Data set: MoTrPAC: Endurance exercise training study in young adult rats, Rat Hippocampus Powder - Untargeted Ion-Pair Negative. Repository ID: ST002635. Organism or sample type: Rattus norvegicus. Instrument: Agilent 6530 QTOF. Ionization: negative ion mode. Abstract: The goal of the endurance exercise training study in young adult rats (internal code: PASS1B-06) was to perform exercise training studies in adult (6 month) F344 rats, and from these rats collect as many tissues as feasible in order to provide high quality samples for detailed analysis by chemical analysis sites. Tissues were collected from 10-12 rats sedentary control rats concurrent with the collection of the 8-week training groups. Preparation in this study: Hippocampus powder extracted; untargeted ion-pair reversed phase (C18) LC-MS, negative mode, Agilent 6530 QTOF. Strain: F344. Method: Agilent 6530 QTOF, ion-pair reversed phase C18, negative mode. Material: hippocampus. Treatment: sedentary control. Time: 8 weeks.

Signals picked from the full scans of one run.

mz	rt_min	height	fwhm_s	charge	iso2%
463.009	1.03	1.0e4	5	-	-
658.962	1.03	8.3e3	5	-	-
649.010	1.03	6.0e3	5	-	-
642.987	1.03	5.9e3	5	-	-
680.957	1.05	4.4e4	4	-	-
582.981	1.05	3.1e4	4	-	-
500.977	1.05	3.0e4	4	-	-
762.961	1.05	2.9e4	4	-	-
664.984	1.05	2.4e4	4	-	-
403.001	1.05	2.0e4	4	-	-
942.940	1.05	1.7e4	6	-	-
600.954	1.05	1.3e4	4	-	-
1040.917	1.05	1.3e4	6	-	-
485.004	1.05	1.2e4	4	-	-
305.023	1.05	1.2e4	4	-	-
746.987	1.05	1.1e4	4	-	-
567.007	1.05	1.1e4	4	-	-
756.940	1.05	1.0e4	4	-	-
838.941	1.05	8.7e3	5	-	-
740.965	1.05	7.5e3	5	-	-
854.916	1.05	7.4e3	4	-	-
764.961	1.05	7.3e3	4	-	-
772.914	1.05	6.6e3	4	-	-
387.026	1.05	6.5e3	7	-	-
1057.895	1.05	6.2e3	4	-	-
560.986	1.05	5.6e3	5	-	-
822.967	1.05	5.5e3	5	-	-
480.983	1.05	5.3e3	5	-	-
1018.921	1.05	5.2e3	4	-	-
1187.886	1.12	1.0e4	7	-	-
1091.899	1.12	7.7e3	9	-	-
925.889	1.12	6.2e3	7	-	-
1189.884	1.12	5.6e3	8	-	-
141.026	1.13	1.1e5	5	1	-
632.940	1.13	2.9e4	4	1	20
223.034	1.13	1.5e4	4	-	-
631.943	1.13	1.2e4	4	-	-
59.018	1.13	1.2e4	6	-	-
1007.898	1.13	1.1e4	8	-	-
814.931	1.13	9.7e3	4	-	-
420.999	1.13	9.7e3	4	-	-
715.950	1.13	9.5e3	5	-	-
387.051	1.13	9.4e3	4	-	-
797.956	1.13	9.3e3	4	-	-
1024.866	1.13	8.7e3	6	1	-
896.934	1.13	8.5e3	6	1	-
977.945	1.13	8.1e3	5	-	-
1075.931	1.13	8.0e3	4	-	-
879.968	1.13	7.9e3	6	-	-
1173.917	1.13	7.7e3	5	-	-
1105.884	1.13	7.6e3	4	-	-
1179.906	1.13	7.5e3	6	-	-
550.931	1.13	6.5e3	4	-	-
1105.941	1.13	6.3e3	4	-	-
830.906	1.13	5.7e3	4	-	-
1121.925	1.13	5.5e3	5	2	-
1113.937	1.13	5.2e3	4	-	-
1180.894	1.13	5.2e3	7	-	-
1115.941	1.13	5.2e3	6	-	-
1162.928	1.13	5.1e3	4	2	-
404.026	1.13	5.0e3	6	-	-
1164.927	1.15	5.6e3	7	-	-
145.062	1.23	3.5e4	3	-	-
402.165	1.23	1.8e4	4	1	-
214.049	1.23	1.1e4	4	-	-
659.268	1.23	5.2e3	3	-	-
381.111	1.25	4.6e4	5	1	6
721.180	1.25	8.3e3	4	-	-
874.095	1.27	4.3e4	4	-	-
499.052	1.27	4.0e4	4	1	21
631.139	1.27	3.5e4	4	-	-
749.080	1.27	3.5e4	4	-	-
756.154	1.27	3.4e4	4	-	-
881.167	1.27	3.2e4	4	-	-
1006.182	1.27	2.7e4	4	-	-
624.066	1.27	2.7e4	4	1	25
506.124	1.27	1.6e4	4	-	-
876.094	1.27	1.6e4	4	-	-
839.122	1.27	1.5e4	4	-	-
589.093	1.27	1.3e4	4	-	-
971.209	1.27	1.0e4	4	-	-
751.078	1.27	9.5e3	4	-	-
883.165	1.27	9.0e3	4	1	-
758.151	1.27	8.6e3	4	-	-
714.107	1.27	7.0e3	4	-	-
357.073	1.27	5.8e3	4	-	-
249.022	1.28	7.9e4	5	1	10
630.121	1.28	3.6e4	4	-	-
755.135	1.28	2.7e4	4	-	-
886.205	1.28	2.5e4	3	-	-
887.220	1.28	2.5e4	4	-	-
762.206	1.28	2.1e4	3	-	-
636.176	1.30	3.7e4	4	-	-
505.106	1.30	3.3e4	4	-	-
892.259	1.30	2.2e4	4	-	-
637.191	1.30	1.7e4	4	-	-
761.190	1.30	1.5e4	4	-	-
767.244	1.30	1.4e4	4	-	-
893.273	1.30	1.3e4	4	-	-
643.248	1.30	1.1e4	5	1	-
768.261	1.30	1.1e4	4	-	-
1154.398	1.30	9.8e3	3	1	38
79.958	1.30	7.8e3	9	-	-
1148.342	1.30	7.7e3	4	-	-
1023.328	1.30	7.6e3	3	-	-
339.063	1.30	5.8e3	5	-	-
595.148	1.30	5.2e3	4	-	-
124.008	1.32	7.5e4	10	1	6
511.161	1.32	2.8e4	5	1	13
773.300	1.32	2.4e4	5	1	-
904.369	1.32	2.0e4	4	-	-
905.384	1.32	1.6e4	5	1	-
898.314	1.32	1.5e4	5	1	-
1160.452	1.32	1.4e4	4	1	-
380.092	1.32	9.9e3	6	-	-
642.230	1.32	8.3e3	5	-	-
1029.382	1.32	6.6e3	3	1	-
779.355	1.33	1.4e5	5	1	12
1172.562	1.33	6.4e4	4	1	22
648.286	1.33	3.4e4	5	1	10
386.147	1.33	2.5e4	5	-	-
1178.617	1.33	2.4e4	5	1	21
517.216	1.33	2.1e4	5	1	9
392.201	1.33	2.1e4	5	1	-
785.409	1.33	1.8e4	5	1	-
910.423	1.33	1.4e4	4	1	21
1166.507	1.33	1.4e4	4	1	30
255.077	1.33	1.3e4	4	-	-
523.270	1.33	1.2e4	5	1	-
261.132	1.33	1.1e4	5	-	-
387.164	1.33	1.1e4	6	-	-
88.041	1.33	9.3e3	6	-	-
1035.437	1.33	8.0e3	4	1	27
916.478	1.33	7.5e3	4	1	-
1047.548	1.33	5.0e3	4	-	-
654.340	1.35	2.3e4	5	1	-
130.063	1.35	1.6e4	6	1	-
851.401	1.37	1.1e4	4	-	-
595.317	1.37	6.6e3	4	1	-
472.179	1.37	6.4e3	5	-	-
466.124	1.38	1.1e4	5	-	-
585.217	1.42	9.3e3	4	-	-
726.235	1.42	6.0e3	3	-	-
281.031	1.43	1.9e4	12	1	-
464.097	1.43	1.7e4	12	-	-
140.012	1.43	1.4e4	13	-	-
736.185	1.43	1.1e4	5	1	-
323.078	1.43	9.2e3	10	-	-
595.167	1.43	8.9e3	4	1	-
877.205	1.43	6.6e3	6	1	-
778.232	1.43	5.2e3	4	1	-
605.116	1.45	1.4e4	14	-	-
788.181	1.52	5.8e3	10	1	-
887.154	1.53	7.0e3	13	1	-
1028.172	1.55	6.0e3	12	1	13
704.088	1.57	5.0e3	15	1	-
845.107	1.58	7.6e3	14	1	-
444.032	1.60	5.4e3	17	-	-
135.032	1.96	5.3e3	13	-	-
980.017	2.16	2.8e5	3	1	4
982.996	2.16	1.5e4	3	-	-
1040.039	2.16	1.4e4	3	-	-
955.972	2.16	1.3e4	4	-	-
1037.931	2.18	3.9e4	4	1	9
1051.946	2.18	6.9e3	5	-	-
151.026	2.23	1.5e4	16	1	-
380.177	2.36	6.3e3	9	-	-
549.216	2.36	5.6e3	8	1	-
396.139	2.38	1.2e4	10	1	-
283.164	2.38	5.7e3	8	-	-
561.170	2.38	5.2e3	9	1	46
243.062	2.40	3.4e4	10	1	-
374.157	2.40	3.0e4	9	1	5
487.131	2.43	3.0e4	11	1	6
116.929	2.46	1.0e4	29	-	-
158.939	3.35	5.8e3	32	-	-
366.999	3.61	6.7e3	8	1	13
245.971	3.63	1.8e4	23	-	-
132.924	3.66	7.9e3	18	1	-
99.926	3.66	5.3e3	18	-	-
183.971	3.69	1.9e4	20	-	-
215.961	3.69	9.7e3	18	-	-
128.035	3.71	5.6e3	10	1	-
146.046	3.73	7.0e4	12	1	2
102.056	3.73	1.1e4	8	1	-
115.921	3.73	6.8e3	17	-	-
201.981	3.73	5.0e3	20	1	-
331.046	3.76	6.2e3	23	1	-
414.127	3.78	8.0e3	17	-	-
132.030	4.24	5.8e3	12	1	-
132.924	4.26	8.8e3	9	-	-
99.926	4.28	6.4e3	9	-	-
115.921	4.29	1.3e4	10	-	-
231.956	4.29	9.1e3	11	1	8
143.976	4.29	7.5e3	9	-	-
116.929	4.63	6.5e3	25	-	-
158.939	4.69	6.1e3	56	-	-
487.100	4.86	1.5e4	13	-	-
547.122	4.88	1.7e4	13	1	6
605.036	4.89	5.2e3	15	1	-
